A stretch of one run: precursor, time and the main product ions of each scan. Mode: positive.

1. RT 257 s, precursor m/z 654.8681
strong (>30%): 549.2922 548.7923 413.2337 263.1374 228.1324 215.1390 213.1578
medium (5-30%): 526.3224 300.1561 229.1546

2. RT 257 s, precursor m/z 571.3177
strong (>30%): 362.2052 340.2631 245.1281 217.1349
medium (5-30%): 265.1558 229.1546 229.1163 201.1240 132.1018 120.0812

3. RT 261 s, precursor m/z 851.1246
strong (>30%): 851.1239 849.4675 807.9961 215.1413 187.1438
medium (5-30%): 848.4663 847.4555 808.9994 471.2810 188.1497

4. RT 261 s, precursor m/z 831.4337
strong (>30%): 831.4323
medium (5-30%): 829.4833 828.4704 229.1525
weak (<5%): 828.9648 828.1791 614.8295 600.3179 500.2789 120.0784

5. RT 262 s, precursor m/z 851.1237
strong (>30%): 851.1179 849.4627 849.1208 848.4076 847.4731 807.9987 471.2787 215.1378 187.1443
medium (5-30%): 848.4638

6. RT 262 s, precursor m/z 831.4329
strong (>30%): 831.4362
medium (5-30%): 829.4681 828.9583 828.4514 828.1066 827.9506 811.4316 600.3173 229.1528 215.1371

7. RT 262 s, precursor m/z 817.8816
strong (>30%): 817.8758 815.4954 187.1411
medium (5-30%): 815.3967 814.4657 814.3914 571.3227 263.1421 229.1569 101.0692

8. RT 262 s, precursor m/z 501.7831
strong (>30%): 486.2761 373.1836 243.1355 203.1385 187.1082 159.1097 159.0894
medium (5-30%): 483.2345 428.2475 297.1567

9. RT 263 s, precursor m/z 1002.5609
strong (>30%): 1002.5602 913.5120 800.4273 783.4208 782.4194 373.1853
medium (5-30%): 687.3427 669.3327 630.3792 486.2720

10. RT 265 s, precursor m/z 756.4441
strong (>30%): 556.3306 425.2432 310.2118 197.1273 187.1436 169.1319
medium (5-30%): 756.4410 425.2818 397.2386 201.1188

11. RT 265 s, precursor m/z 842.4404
strong (>30%): 842.4373
medium (5-30%): 840.4122 839.4498 833.4336 689.8710 647.8282 342.2021 281.1546 276.1312 201.1223

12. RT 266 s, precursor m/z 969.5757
strong (>30%): 969.5720 743.4084 547.2854
medium (5-30%): 967.5135 966.4907 744.4111 738.4424 548.2909 423.2938 324.2355

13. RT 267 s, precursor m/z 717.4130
strong (>30%): 717.4159 571.3274 472.2581 359.1748 246.0889 229.1532
medium (5-30%): 600.3386 572.3311 458.2420 358.2124

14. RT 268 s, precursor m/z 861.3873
strong (>30%): 861.3818
medium (5-30%): 858.9635 858.9259 858.4372 857.9204 689.0669 631.3405 548.2675 263.1395 229.1538

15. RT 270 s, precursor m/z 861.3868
strong (>30%): 861.3867 858.4392 548.2629
medium (5-30%): 859.4374 858.9564 858.5212 857.9688 671.3086 229.1484 215.1381

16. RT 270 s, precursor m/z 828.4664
strong (>30%): 828.4664 762.9157 500.2702
medium (5-30%): 826.4191 763.4277 762.4109 717.3180 713.3875 712.8810 429.2351

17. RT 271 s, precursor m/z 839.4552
strong (>30%): 839.4543
medium (5-30%): 837.9216 837.4368 836.4044 759.9042 539.2875 440.2074 276.1196 229.1553 215.1389

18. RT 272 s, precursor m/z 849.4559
strong (>30%): 849.4531 847.4691 807.9994 574.2913
medium (5-30%): 846.9370 725.4089 713.8839 687.3793 677.8482 243.1374

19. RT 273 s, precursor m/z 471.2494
strong (>30%): 417.2614 229.1527 120.0805
medium (5-30%): 389.2699 357.1194 313.1464 270.1955 211.1423 199.1806 166.0853

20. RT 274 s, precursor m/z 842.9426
strong (>30%): 842.9410
medium (5-30%): 841.4122 760.4050 759.8977 703.3591 680.3345 536.2881 389.2193 279.1697 276.1333

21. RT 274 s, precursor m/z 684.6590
strong (>30%): 247.1086 243.1651 229.1555 120.0792
medium (5-30%): 457.2710 342.1979 263.1403 189.0921 175.0698 159.0911

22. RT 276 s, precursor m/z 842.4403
strong (>30%): 842.4411
medium (5-30%): 840.4479 760.4028 759.9030 703.8600 680.3431 576.2958 389.2201 279.1665 276.1321

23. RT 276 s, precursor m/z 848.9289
strong (>30%): 807.9955 802.6584 300.1913 187.1067 159.1104
medium (5-30%): 848.9409 774.8795 774.1329 301.1970 189.1246

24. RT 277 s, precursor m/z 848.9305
strong (>30%): 808.0039 774.3788 774.1370 300.1931 187.1075
medium (5-30%): 848.9299 846.4478 775.1418 189.1230 159.1104

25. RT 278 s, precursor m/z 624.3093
strong (>30%): 247.1096
medium (5-30%): 622.0300 248.1131 229.1536 213.1592 185.1647 120.0805
weak (<5%): 529.2130 265.1511 249.1108

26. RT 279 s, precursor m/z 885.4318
strong (>30%): 885.4289
medium (5-30%): 832.4055 797.8942 797.3796 796.9007 448.2222 434.1843 363.1508 326.2073 229.1528

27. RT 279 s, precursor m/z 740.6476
strong (>30%): 733.8516 579.2510 564.3138 480.1866 333.1255 246.0934 215.1352 201.1252 161.0924 136.0795

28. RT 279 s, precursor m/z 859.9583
strong (>30%): 859.9586 857.4832 215.1406 120.0777
medium (5-30%): 857.4407 857.3887 856.9657 838.9609 678.4240 343.1977

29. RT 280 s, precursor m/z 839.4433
strong (>30%): 839.4435 830.9193 756.9120 539.2805 440.2112 347.1505 267.1327
medium (5-30%): 831.9368 830.4365 494.2610

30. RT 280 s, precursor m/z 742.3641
strong (>30%): 742.3652 563.7975 518.2533 499.6972 471.2606 229.1531 216.1022 201.1198 189.0900 159.0910

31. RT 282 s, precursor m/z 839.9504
strong (>30%): 797.3979 796.8792 703.8594 539.2767 448.2185 440.2149 349.1503 347.1553 276.1183 120.0799

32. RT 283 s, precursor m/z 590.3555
strong (>30%): 442.2640 440.2881 342.2008 341.2181 229.1169 228.1352 201.1225 200.1391
medium (5-30%): 509.2702 441.2716

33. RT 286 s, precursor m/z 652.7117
strong (>30%): 571.3222 472.2564 458.2460 442.2661 359.1715 246.0925 229.1540 212.1024 166.0867 129.0999

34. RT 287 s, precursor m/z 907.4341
strong (>30%): 907.4330 682.3560
medium (5-30%): 863.4064 770.3854 683.3600 654.3653 583.2876 486.2361 425.2750 229.1598

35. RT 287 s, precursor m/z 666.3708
strong (>30%): 571.3236 472.2566 442.2610 359.1760 246.0884 212.1022
medium (5-30%): 572.3361 543.3289 444.2629 443.2664

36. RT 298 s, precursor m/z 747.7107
strong (>30%): 747.7104
medium (5-30%): 742.3680 742.0314 741.7004 703.3756 517.3105 333.1187 315.1148 246.0928 229.0630

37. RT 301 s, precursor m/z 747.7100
strong (>30%): 747.7110 333.1247 246.0905
medium (5-30%): 742.3719 741.7006 703.3721 579.2643 480.1908 229.0619 104.0522

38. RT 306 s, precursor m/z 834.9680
strong (>30%): 834.9638 775.9109 775.4791 666.2900 662.3963 519.2176 450.2379 322.1424
medium (5-30%): 563.3167 213.0888

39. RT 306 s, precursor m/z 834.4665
strong (>30%): 834.4706 662.3956 450.2412 322.1419
medium (5-30%): 825.9308 779.3631 666.2960 563.3163 519.2200 390.1721

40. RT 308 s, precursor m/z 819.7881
strong (>30%): 756.4116 628.3558 557.3158
medium (5-30%): 819.7881 752.7603 737.8892 629.3594 558.3271 491.8022 435.2530

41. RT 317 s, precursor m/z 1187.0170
strong (>30%): 502.2488 401.2025
medium (5-30%): 1168.3038 1048.9185 1012.4113 874.4228 702.3632 589.2789 402.2091 284.1174

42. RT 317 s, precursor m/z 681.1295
strong (>30%): 258.1451
medium (5-30%): 676.8757 573.3378 343.2283 259.1481 233.1635 230.1503 213.1123 145.0594 136.0764

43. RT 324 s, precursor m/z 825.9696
strong (>30%): 825.9711 434.2419
medium (5-30%): 824.4532 823.4004 779.3754 768.4198 759.4779 646.4005 306.1438 262.1128

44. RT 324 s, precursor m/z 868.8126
strong (>30%): 865.4594 795.4421 794.4163 737.8710 704.3842 399.1833 345.2018 260.1054
medium (5-30%): 780.7693 159.0908

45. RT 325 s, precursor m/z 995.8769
strong (>30%): 995.8842
medium (5-30%): 992.4947 991.8828 986.2136 922.0315 443.2509 415.2120 285.1629 229.1540 120.0893

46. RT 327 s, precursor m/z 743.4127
strong (>30%): 743.4133 283.1278 258.1407
medium (5-30%): 740.3770 740.0200 671.3630 568.3394 403.1821 371.2248 182.0771

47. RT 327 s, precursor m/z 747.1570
strong (>30%): 743.6597 739.9115 739.6500 283.1279 182.0840
medium (5-30%): 744.1626 743.9109 740.1672 371.2328 86.0962

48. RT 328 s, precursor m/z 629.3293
strong (>30%): 629.3297
medium (5-30%): 501.2872 496.7790 476.1775 303.1814 269.1787 264.0876 209.1221 146.9802 136.0769

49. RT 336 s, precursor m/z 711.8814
strong (>30%): 701.1335 700.8864 700.6307 136.0761
medium (5-30%): 701.3763 700.4238 700.3978 576.2400 466.7810 466.2650

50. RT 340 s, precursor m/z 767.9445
strong (>30%): 767.9384 649.8947 620.3889 393.2239 272.1599 215.1382 187.1467
medium (5-30%): 619.4001 516.2781 506.3140

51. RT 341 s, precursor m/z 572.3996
strong (>30%): 129.1015
medium (5-30%): 572.3989 465.3421 306.1792 305.1790 288.1531 186.1209 171.1138 130.1062 84.0817

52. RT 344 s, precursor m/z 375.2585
strong (>30%): 331.2180 268.1714 221.0500 203.1808 185.1029 178.1715 115.0898 111.0931 111.0436 109.0636

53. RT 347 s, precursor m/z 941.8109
strong (>30%): 888.8298 885.4900 872.0267 839.4639 703.4045 515.2241 279.1283 256.1521 253.1145 229.1167

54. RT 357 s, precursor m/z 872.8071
strong (>30%): 872.8024 343.1972
medium (5-30%): 834.1077 801.4329 793.4420 722.4002 462.2502 215.1397 187.1436 101.0703

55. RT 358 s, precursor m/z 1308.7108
strong (>30%): 1308.7018
medium (5-30%): 1258.9010 1166.8846 1165.2494 949.7798 884.4573 624.8931 358.1692 175.0354 120.0847

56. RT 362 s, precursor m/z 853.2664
strong (>30%): 437.1902
medium (5-30%): 808.0012 438.1961
weak (<5%): 850.0295 849.8691 842.3070 808.0915 453.1650 443.2179 439.1984

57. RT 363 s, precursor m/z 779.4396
strong (>30%): 437.1878
medium (5-30%): 777.4205 693.9946 651.7505 498.7871 455.1558 453.1631 438.1963 415.2156 363.1486

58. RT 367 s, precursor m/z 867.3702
strong (>30%): 453.1653
medium (5-30%): 455.1644 454.1686
weak (<5%): 456.1691 437.1916

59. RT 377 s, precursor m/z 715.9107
strong (>30%): 715.9066
medium (5-30%): 713.0779 683.3706 541.2419 506.2120 356.2296 282.2749 215.1421 184.0725 123.0402

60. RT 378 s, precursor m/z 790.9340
strong (>30%): 358.1729
medium (5-30%): 788.4706 603.5308 437.1882 342.1428 341.1470 261.1153 259.1048 147.0753 136.0779

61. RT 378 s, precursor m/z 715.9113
strong (>30%): 715.9160 215.1399
medium (5-30%): 713.3920 712.3556 539.8071 518.8034 517.3111 351.2493 216.1397 118.0838

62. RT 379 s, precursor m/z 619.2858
strong (>30%): 337.2730 283.0186
medium (5-30%): 457.2202 439.2178 361.2683 339.2769 338.2729 284.0176 265.0062 203.1807

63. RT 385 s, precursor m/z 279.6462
strong (>30%): 240.1012 216.9790 190.9636 184.0720 124.9990
medium (5-30%): 257.1053 162.9439 133.0627 110.9770 86.0954

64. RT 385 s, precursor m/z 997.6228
strong (>30%): 521.3411 520.3365 184.0736
medium (5-30%): 543.3359 542.3237 522.3474 482.3292 361.2760
weak (<5%): 502.3375 483.2395

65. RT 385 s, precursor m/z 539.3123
strong (>30%): 483.2466 337.2719 146.9807
medium (5-30%): 539.3150 484.2497 359.2542 240.0991 184.0760
weak (<5%): 164.9906 104.1069

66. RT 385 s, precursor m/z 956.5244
strong (>30%): 542.3205
medium (5-30%): 543.3224 483.2456
weak (<5%): 544.3268 542.2698 521.3358 520.3418 484.2518 337.2786 184.0732

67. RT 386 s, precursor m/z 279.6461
strong (>30%): 184.0735 124.9999
medium (5-30%): 240.0977 240.0238 225.9944 192.9533 162.9433 133.0607 98.9844 93.0629

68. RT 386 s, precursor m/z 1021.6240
strong (>30%): 521.3380 520.3381 184.0734
medium (5-30%): 566.3205 544.3374 542.3193
weak (<5%): 567.3235 545.3325 543.3301 502.3159

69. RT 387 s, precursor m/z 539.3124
strong (>30%): 483.2466 337.2726 184.0722 146.9809
medium (5-30%): 484.2611 359.2570
weak (<5%): 240.1023 164.9950 153.0904 133.1023

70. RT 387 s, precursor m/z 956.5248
strong (>30%): 542.3191
medium (5-30%): 566.3143 544.3334 543.3254 520.3324 483.2516 337.2749 184.0744
weak (<5%): 582.2863 104.1076

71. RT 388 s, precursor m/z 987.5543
strong (>30%): 358.1732
medium (5-30%): 582.2933 567.3265 566.3158 544.3506 542.3318 478.2890 471.2531 359.1756 104.1092

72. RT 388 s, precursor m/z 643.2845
strong (>30%): 643.2790 463.2179 283.0191
medium (5-30%): 481.2290 362.2719 339.0386 282.2757 265.0095 195.0024 181.0849

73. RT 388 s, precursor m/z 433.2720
strong (>30%): 284.2422 133.0648
medium (5-30%): 134.0649 116.0173 113.0618
weak (<5%): 370.2708 370.2434 285.2448 118.0568 101.0558

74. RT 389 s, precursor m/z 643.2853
strong (>30%): 643.2815 463.2160 283.0178 282.2787
medium (5-30%): 481.2298 464.2217 401.2634 361.2753 283.2853 265.0116

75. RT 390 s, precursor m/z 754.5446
strong (>30%): 754.5439
medium (5-30%): 495.3522 467.3627 383.2745 382.2689 268.2311 260.1988
weak (<5%): 542.3184 496.3526 373.2790

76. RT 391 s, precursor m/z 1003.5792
strong (>30%): 542.3201 521.3369 520.3396 502.2907
medium (5-30%): 543.3243 503.2882 484.2728 480.3376 361.2665 104.1052

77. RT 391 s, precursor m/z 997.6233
strong (>30%): 542.3224 520.3396
medium (5-30%): 582.2959 543.3231 524.2743 522.3585 521.3454 184.0714 104.1078
weak (<5%): 544.3282

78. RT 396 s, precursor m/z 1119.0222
strong (>30%): 518.3207 496.3394
medium (5-30%): 1119.0256 874.4074 659.3074 592.3415 519.3220 512.2427 497.3427 425.2052

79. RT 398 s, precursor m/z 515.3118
strong (>30%): 459.2473 313.2721 146.9816
medium (5-30%): 314.2739 240.0983 104.1086
weak (<5%): 515.3165 460.2445 359.1798 335.2556

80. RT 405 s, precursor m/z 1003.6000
strong (>30%): 480.3069 339.2886
medium (5-30%): 523.3608 522.3542 481.3115 340.2920 184.0738
weak (<5%): 524.2942 496.3398 341.2939

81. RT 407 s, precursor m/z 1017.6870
strong (>30%): 1017.6876 522.3534 496.3384 184.0738
medium (5-30%): 545.3399 544.3358 523.3551 497.3392
weak (<5%): 478.3225 104.1088

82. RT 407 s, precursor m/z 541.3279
strong (>30%): 485.2618 339.2894 146.9814
medium (5-30%): 541.3292 486.2676 475.2137 372.1891 240.0975 184.0733 104.1073

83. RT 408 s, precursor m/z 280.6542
strong (>30%): 240.0972 216.9768 190.9615 184.0717 136.9324 125.0003
medium (5-30%): 210.9681 181.0254 162.9490 86.0945

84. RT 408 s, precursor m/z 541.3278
strong (>30%): 485.2629 339.2871 146.9810
medium (5-30%): 541.3295 486.2639 372.1863 340.2909 240.0977 184.0735 104.1058

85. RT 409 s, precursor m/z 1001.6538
strong (>30%): 522.3533 184.0728
medium (5-30%): 524.3579 523.3573 480.3075
weak (<5%): 544.3344 504.3445 481.3101 339.2870 185.0766

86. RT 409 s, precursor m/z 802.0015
strong (>30%): 545.3375 544.3333
medium (5-30%): 802.0000 546.3400 522.3510 485.2573 184.0695
weak (<5%): 763.4233 523.3593 500.2106

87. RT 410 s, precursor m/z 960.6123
strong (>30%): 480.3062 339.2883
medium (5-30%): 481.3112 462.2969 340.2916
weak (<5%): 544.3368 522.3538 482.3148 463.2982 419.2537

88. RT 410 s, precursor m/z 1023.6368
strong (>30%): 545.3397 544.3363
medium (5-30%): 546.3419 546.2797 523.3517 522.3546 502.2899 485.2645 480.3061 184.0719

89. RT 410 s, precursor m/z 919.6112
strong (>30%): 480.3080 440.3119 339.2856
medium (5-30%): 545.3402 544.3365 502.2885 481.3146 462.2914 438.2944 397.2715

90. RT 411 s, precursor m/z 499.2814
strong (>30%): 459.2472 184.0722
medium (5-30%): 496.3405 476.2141 475.2135 460.2493 441.2340 339.2888
weak (<5%): 457.2046 361.2760

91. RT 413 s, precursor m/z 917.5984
strong (>30%): 482.3589 480.3075 438.2968 339.2878
medium (5-30%): 544.3373 483.3629 481.3100 463.3004 462.2988 340.2923

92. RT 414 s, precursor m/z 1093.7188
strong (>30%): 1093.7192 572.3690 522.3538 184.0733
medium (5-30%): 573.3727 544.3407 524.3584 523.3557 104.1066
weak (<5%): 574.3777

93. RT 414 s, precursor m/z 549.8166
strong (>30%): 522.3514 520.2448 505.3449 504.3443 491.1814 184.0727
medium (5-30%): 523.3499 521.2604 473.1753 104.1080

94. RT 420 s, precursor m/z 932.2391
strong (>30%): 467.3294 466.3246 464.3129
medium (5-30%): 932.2480 595.3561 593.7967 544.3326 530.3547 465.3105 448.3265

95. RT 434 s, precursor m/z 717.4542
strong (>30%): 495.3495 467.3609 382.2678 268.2236 200.1387
medium (5-30%): 383.2770 269.2245 223.1043 184.0725 86.0991

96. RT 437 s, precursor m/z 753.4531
strong (>30%): 753.4530
medium (5-30%): 683.4141 682.4146 664.3945 468.3639 467.3507 382.2699 253.1037 159.1104
weak (<5%): 731.4688

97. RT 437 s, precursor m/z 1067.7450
strong (>30%): 1067.7473
medium (5-30%): 1038.2185 878.7621 723.6268 555.2736 554.3833 524.3734 382.2915 153.0907 104.1052

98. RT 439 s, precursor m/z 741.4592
strong (>30%): 469.2090 320.1048 279.1671 120.0815
medium (5-30%): 338.1167 321.1105 303.0768 235.1056 149.1332 95.0871

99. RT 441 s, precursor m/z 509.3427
strong (>30%): 368.3205 367.3215
medium (5-30%): 469.2826 369.3208 339.2899 336.3209 184.0698 149.1300 95.0835 83.0825

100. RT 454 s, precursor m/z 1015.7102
strong (>30%): 551.3890 550.3878
medium (5-30%): 552.3871 548.2979 510.3876 488.3106 467.3413 466.3212 184.0705 104.1078

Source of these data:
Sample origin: Homo sapiens
Instrument: maXis
Preparation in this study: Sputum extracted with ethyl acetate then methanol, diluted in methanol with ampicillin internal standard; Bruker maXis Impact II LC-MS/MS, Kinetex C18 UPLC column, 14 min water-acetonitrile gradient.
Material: sputum
Extract: ethyl acetate and methanol
Method: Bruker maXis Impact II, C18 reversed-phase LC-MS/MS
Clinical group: cystic fibrosis
Dataset: Longitudinal CF Sputum Samples
